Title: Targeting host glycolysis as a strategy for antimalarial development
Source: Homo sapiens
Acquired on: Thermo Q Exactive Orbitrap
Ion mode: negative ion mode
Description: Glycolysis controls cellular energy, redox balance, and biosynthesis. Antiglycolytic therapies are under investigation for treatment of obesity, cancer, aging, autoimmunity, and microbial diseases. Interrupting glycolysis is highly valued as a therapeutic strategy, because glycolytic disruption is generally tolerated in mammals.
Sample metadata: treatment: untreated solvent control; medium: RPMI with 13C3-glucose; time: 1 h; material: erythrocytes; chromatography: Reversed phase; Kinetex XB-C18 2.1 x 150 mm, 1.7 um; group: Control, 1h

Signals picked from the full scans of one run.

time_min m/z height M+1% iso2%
1.22 348.837 7.3e4 - -
1.22 241.074 6.9e4 - -
1.22 250.860 6.5e4 - -
1.22 248.863 5.9e4 - -
1.22 264.837 5.9e4 - -
1.22 240.076 5.7e4 - -
1.22 231.062 5.6e4 - -
1.22 224.818 4.7e4 - -
1.22 305.069 4.6e4 - -
1.23 92.926 3.5e6 - -
1.23 78.957 5.8e5 - -
1.23 96.920 3.4e5 - -
1.23 164.070 3.3e5 - -
1.23 154.927 2.4e5 - -
1.23 170.901 1.5e5 - -
1.23 373.024 1.0e5 - -
1.23 148.979 8.1e4 - -
1.23 274.866 7.1e4 - -
1.23 266.835 6.7e4 - -
1.23 298.751 6.6e4 - -
1.23 364.811 6.4e4 - -
1.23 258.892 6.0e4 - -
1.23 222.120 6.0e4 - -
1.23 340.895 5.6e4 - -
1.23 174.930 5.0e4 - -
1.23 137.023 4.2e4 - -
1.24 96.968 2.7e6 - -
1.24 115.919 7.5e5 - -
1.24 173.103 4.7e5 - -
1.24 178.972 3.6e5 - -
1.24 130.943 2.7e5 - -
1.24 380.914 1.5e5 - -
1.24 164.956 9.5e4 - -
1.24 156.924 7.4e4 - -
1.24 189.040 7.3e4 - -
1.24 398.885 6.8e4 - -
1.24 356.869 6.4e4 - -
1.24 259.022 6.0e4 - -
1.24 180.930 5.8e4 - -
1.24 282.975 5.7e4 - -
1.24 100.932 5.7e4 - -
1.24 300.908 5.7e4 - -
1.24 132.922 5.3e4 - -
1.24 129.004 5.0e4 - -
1.24 133.948 4.6e4 - -
1.24 156.996 4.3e4 - -
1.26 127.000 5.9e6 - -
1.26 142.974 1.9e6 4 8
1.26 209.004 3.8e5 - -
1.26 128.958 3.7e5 - -
1.26 296.952 2.7e5 - -
1.26 145.097 1.9e5 - -
1.26 298.949 1.1e5 - -
1.26 116.919 8.3e4 - -
1.26 338.929 8.0e4 - -
1.26 266.963 7.8e4 - -
1.26 357.050 7.7e4 - -
1.26 207.050 7.1e4 - -
1.26 210.962 6.1e4 - -
1.26 390.942 5.9e4 - -
1.26 356.908 5.5e4 - -
1.26 256.934 5.1e4 - -
1.26 468.862 5.1e4 - -
1.26 454.885 4.9e4 - -
1.26 532.924 4.6e4 - -
1.26 120.055 4.1e4 - -
1.26 136.940 3.5e4 - -
1.27 223.019 1.1e6 5 -
1.27 320.997 6.9e5 9 -
1.27 131.081 6.2e5 - -
1.27 113.023 5.0e5 - -
1.27 305.023 4.3e5 - -
1.27 312.926 2.6e5 - -
1.27 306.981 2.6e5 - -
1.27 224.978 2.4e5 - -
1.27 394.929 2.3e5 - -
1.27 291.007 2.0e5 - -
1.27 322.955 1.9e5 - -
1.27 404.958 1.6e5 - -
1.27 280.978 1.6e5 - -
1.27 378.955 1.4e5 - -
1.27 370.884 1.3e5 - -
1.27 314.924 1.2e5 - -
1.27 386.859 1.1e5 - -
1.27 492.906 1.0e5 - -
1.27 420.932 9.9e4 - -
1.27 387.026 8.8e4 - -
1.27 230.923 8.7e4 - -
1.27 476.932 8.2e4 - -
1.27 412.901 8.2e4 - -
1.27 216.946 8.0e4 - -
1.27 255.107 7.8e4 - -
1.27 597.052 6.3e4 - -
1.27 362.981 6.1e4 - -
1.27 470.859 6.1e4 - -
1.27 486.961 6.0e4 - -
1.27 574.909 5.7e4 - -
1.27 508.880 5.2e4 - -
1.27 452.888 4.8e4 - -
1.27 436.945 4.5e4 - -
1.27 460.959 4.2e4 - -
1.27 62.020 4.1e4 - -
1.27 590.883 4.1e4 - -
1.27 199.069 3.9e4 - -
1.28 141.015 2.2e7 5 1
1.28 156.990 8.6e6 5 8
1.28 238.993 7.8e5 8 8
1.28 336.971 5.2e5 - -
1.28 418.974 3.3e5 - -
1.28 254.967 2.4e5 - -
1.28 434.947 2.4e5 - -
1.28 403.000 2.3e5 - -
1.28 352.945 1.9e5 - -
1.28 410.903 1.6e5 - -
1.28 213.085 1.2e5 - -
1.28 396.926 1.1e5 - -
1.28 516.951 1.0e5 - -
1.28 500.977 9.7e4 - -
1.28 298.931 8.6e4 - -
1.28 388.856 7.4e4 - -
1.28 338.968 7.2e4 - -
1.28 494.903 6.2e4 - -
1.28 450.921 5.9e4 - -
1.28 229.059 5.5e4 - -
1.28 426.877 5.4e4 - -
1.28 478.890 5.4e4 - -
1.28 276.949 5.0e4 - -
1.28 473.307 4.9e4 - -
1.28 200.053 4.7e4 - -
1.28 396.908 4.6e4 - -
1.28 95.012 3.8e4 - -
1.29 502.935 5.1e4 - -
1.29 125.023 5.0e4 - -
1.29 352.919 3.4e4 - -
1.30 194.946 1.6e5 - -
1.30 60.018 9.4e4 - -
1.30 368.893 2.6e4 - -
1.31 106.039 2.4e5 - -
1.31 275.047 5.6e4 - -
1.31 290.861 5.3e4 - -
1.31 192.958 2.6e4 - -
1.32 176.980 3.6e5 11 40
1.32 162.964 7.1e4 - -
1.32 258.984 6.7e4 - -
1.32 211.929 4.8e4 - -
1.32 74.960 4.4e4 - -
1.32 164.961 3.7e4 - -
1.32 307.080 3.5e4 - -
1.32 132.084 3.3e4 - -
1.32 210.931 3.1e4 - -
1.32 356.961 2.7e4 - -
1.33 89.023 2.5e6 - -
1.33 152.935 1.1e5 - -
1.33 154.932 8.7e4 - -
1.33 444.912 4.5e4 - -
1.33 202.029 4.4e4 - -
1.33 161.011 3.8e4 - -
1.33 119.945 2.8e4 - -
1.33 166.061 2.6e4 - -
1.36 152.917 4.4e4 - -
1.36 165.058 2.6e4 - -
1.37 259.073 9.3e4 - -
1.38 321.080 4.2e4 - -
1.38 373.010 3.1e4 - -
1.38 127.995 2.8e4 - -
1.38 117.074 2.4e4 - -
1.38 258.965 2.2e4 - -
1.39 78.984 3.1e6 - -
1.39 418.974 3.6e5 - -
1.39 160.988 2.8e5 - -
1.39 403.000 2.4e5 - -
1.39 434.947 2.4e5 - -
1.39 352.945 1.9e5 - -
1.39 516.950 1.4e5 - -
1.39 500.977 1.2e5 - -
1.39 181.008 1.1e5 - -
1.39 365.031 1.0e5 - -
1.39 463.008 9.1e4 - -
1.39 387.026 8.7e4 - -
1.39 388.984 8.1e4 - -
1.39 60.018 7.4e4 - -
1.39 485.003 7.2e4 - -
1.39 532.924 7.1e4 - -
1.39 474.940 6.1e4 - -
1.39 582.980 5.7e4 - -
1.39 263.012 5.6e4 - -
1.39 458.966 5.4e4 - -
1.39 396.908 5.4e4 - -
1.39 502.935 5.4e4 - -
1.39 598.954 5.2e4 - -
1.39 337.974 5.2e4 - -
1.39 156.996 4.6e4 - -
1.39 324.090 4.5e4 - -
1.39 420.972 4.4e4 - -
1.39 436.946 4.3e4 - -
1.39 614.927 4.1e4 - -
1.39 142.995 4.0e4 - -
1.39 486.961 3.7e4 - -
1.39 280.944 3.3e4 - -
1.39 256.966 3.1e4 - -
1.39 306.026 2.8e4 - -
1.39 448.993 2.8e4 - -
1.39 227.101 2.8e4 - -
1.39 351.016 2.6e4 - -
1.39 166.993 2.3e4 - -
1.39 200.954 2.2e4 - -
1.39 241.091 2.1e4 - -
1.40 283.028 5.0e5 13 14
1.40 381.005 1.6e5 26 18
1.40 176.962 1.4e5 - -
1.40 294.960 1.1e5 - -
1.40 376.963 1.1e5 - -
1.40 278.986 1.0e5 - -
1.40 478.982 9.8e4 - -
1.40 269.013 9.4e4 - -
1.40 314.905 9.1e4 - -
1.40 396.979 8.8e4 - -
1.40 392.937 8.8e4 - -
1.40 230.046 8.1e4 - -
1.40 360.989 7.2e4 - -
1.40 236.065 6.2e4 - -
1.40 162.946 6.0e4 - -
1.40 262.955 5.2e4 - -
1.40 284.986 5.0e4 - -
1.40 310.934 4.9e4 - -
1.40 246.020 4.6e4 - -
1.40 366.989 4.5e4 - -
1.40 362.948 4.3e4 - -
1.40 271.081 4.1e4 - -
1.40 464.966 3.7e4 - -
1.40 276.949 3.7e4 - -
1.40 412.882 3.4e4 - -
1.40 378.921 3.0e4 - -
1.40 494.956 3.0e4 - -
1.40 160.060 2.7e4 - -
1.40 284.916 2.2e4 - -
1.40 300.890 2.1e4 - -
1.40 81.044 1.8e4 - -
1.40 129.018 1.8e4 - -
1.41 212.090 6.4e5 9 -
1.41 99.005 3.7e5 - -
1.41 299.002 2.5e5 16 21
1.41 198.074 1.9e5 - -
1.41 114.979 1.7e5 - -
1.41 196.982 9.5e4 - -
1.41 158.969 8.5e4 - -
1.41 262.069 6.1e4 - -
1.41 278.929 5.4e4 - -
1.41 155.064 4.8e4 - -
1.41 196.934 4.6e4 - -
1.41 294.093 4.2e4 - -
1.41 84.989 4.0e4 - -
1.41 398.977 3.2e4 - -
1.41 128.995 3.0e4 - -
1.41 338.995 2.8e4 - -
1.41 201.033 2.7e4 - -
1.41 201.014 2.7e4 - -
1.41 176.043 2.6e4 - -
1.41 382.964 2.5e4 - -
1.43 180.065 8.0e5 10 -
1.43 228.064 3.8e5 8 -
1.43 214.048 1.0e5 - -
1.43 278.043 6.6e4 - -
1.43 180.960 5.6e4 - -
1.43 454.238 5.1e4 - -
1.43 204.019 4.8e4 - -
1.43 170.079 4.1e4 - -
1.43 241.018 4.1e4 - -
1.43 178.050 3.9e4 - -
1.43 248.036 2.7e4 - -
1.43 198.944 2.6e4 - -
1.43 134.924 2.4e4 - -
1.43 333.950 2.4e4 - -
1.44 130.086 6.3e6 7 -
1.44 115.919 6.7e5 - -
1.44 116.919 7.5e4 - -
1.44 113.925 3.6e4 - -
1.44 79.984 3.1e4 - -
1.44 370.076 3.0e4 - -
1.44 266.020 2.6e4 - -
1.44 373.209 2.5e4 - -
1.44 248.054 2.1e4 - -
1.44 354.102 2.1e4 - -
1.44 236.052 2.0e4 - -
1.44 232.902 1.8e4 - -
1.44 353.049 1.7e4 - -
1.45 272.099 2.0e5 14 14
1.45 172.993 1.2e5 - -
1.45 160.934 9.8e4 - -
1.45 85.039 9.5e4 - -
1.45 258.083 5.5e4 - -
1.45 347.040 5.2e4 - -
1.45 276.937 4.6e4 - -
1.45 157.034 3.6e4 - -
1.45 133.013 3.5e4 - -
1.45 214.918 2.5e4 - -
1.45 147.029 2.4e4 - -
1.45 177.981 2.1e4 - -
1.45 220.970 1.6e4 - -
1.45 281.091 1.3e4 - -
1.46 201.025 5.4e6 10 14
1.46 94.979 1.3e6 - -
1.46 187.009 1.0e6 - -
1.46 159.014 4.6e5 4 14
1.46 158.938 2.0e5 - -
1.46 189.006 1.4e5 - -
1.46 343.037 1.2e5 25 21
1.46 178.959 1.1e5 - -
1.46 138.055 9.4e4 - -
1.46 144.998 8.7e4 - -
1.46 238.981 8.4e4 - -
1.46 117.003 7.2e4 - -
1.46 301.026 6.2e4 26 34
1.46 160.014 5.6e4 - -
1.46 159.938 4.7e4 - -
1.46 260.963 3.5e4 - -
1.46 134.969 2.9e4 - -
1.46 222.976 2.3e4 - -
1.46 78.986 2.2e4 - -
1.46 287.011 2.0e4 - -
1.46 320.971 1.7e4 - -
1.46 377.985 1.5e4 - -
1.46 145.049 1.4e4 - -
1.46 441.015 1.4e4 - -
1.46 161.934 1.3e4 - -
1.47 188.009 1.3e5 16 -
1.47 236.992 9.7e4 15 12
1.47 329.021 4.4e4 - -
1.47 335.975 2.3e4 - -
1.47 376.987 1.8e4 - -
1.47 150.888 1.6e4 - -
1.47 184.009 1.3e4 - -
1.47 116.931 1.2e4 - -
1.47 259.016 1.1e4 - -
1.50 78.984 4.0e6 1 5
1.50 63.961 1.3e6 - -
1.50 220.997 2.0e5 12 15
1.50 65.957 7.4e4 - -
1.50 206.981 5.7e4 - -
1.50 240.969 5.5e4 - -
1.50 174.001 4.2e4 - -
1.50 118.977 2.5e4 - -
1.50 303.000 1.9e4 - -
1.50 260.941 1.8e4 - -
1.50 134.951 1.4e4 - -
1.50 258.953 1.3e4 - -
1.50 176.970 1.1e4 - -
1.50 135.029 1.1e4 - -
1.51 178.910 3.4e5 - -
1.51 96.958 2.2e5 - -
1.51 96.975 1.5e5 - -
1.51 117.995 1.0e5 - -
1.51 80.964 5.5e4 - -
1.51 179.910 4.6e4 - -
1.51 109.990 4.3e4 - -
1.51 93.971 4.2e4 - -
1.51 163.886 3.9e4 - -
1.51 95.951 3.5e4 - -
1.51 210.900 3.3e4 - -
1.51 95.983 3.3e4 - -
1.51 125.961 3.2e4 - -
1.51 346.055 3.2e4 - -
1.51 95.979 3.1e4 - -
1.51 136.006 2.9e4 - -
1.51 255.945 2.7e4 - -
1.51 121.990 2.6e4 - -
1.51 119.975 2.5e4 - -
1.51 152.001 2.2e4 - -
1.51 112.953 2.0e4 - -
1.51 192.957 1.9e4 - -
1.51 254.948 1.8e4 - -
1.51 176.916 1.7e4 - -
1.51 114.948 1.7e4 - -
1.51 134.895 1.5e4 - -
1.51 174.946 1.1e4 - -
1.52 216.853 1.2e5 - -
1.52 105.018 3.1e4 - -
1.52 217.853 3.1e4 - -
1.52 94.976 2.2e4 - -
1.52 135.970 1.9e4 - -
1.52 125.949 1.5e4 - -
1.52 214.859 1.5e4 - -
1.52 60.987 1.4e4 - -
1.52 196.894 1.4e4 - -
1.52 258.940 1.1e4 - -
1.54 116.958 1.7e4 - -
1.54 74.992 1.6e4 - -
1.54 238.912 1.2e4 - -
1.56 130.086 6.0e6 6 -
1.56 116.927 1.9e6 - -
1.56 180.065 4.7e5 9 -
1.56 170.079 3.3e4 - -
1.56 307.047 3.3e4 - -
1.56 196.061 1.4e4 - -
1.56 168.077 1.1e4 - -
1.57 230.088 2.8e4 - -
1.57 359.014 2.4e4 - -
1.57 288.076 2.4e4 - -
1.57 306.049 1.9e4 - -
1.57 146.081 1.7e4 - -
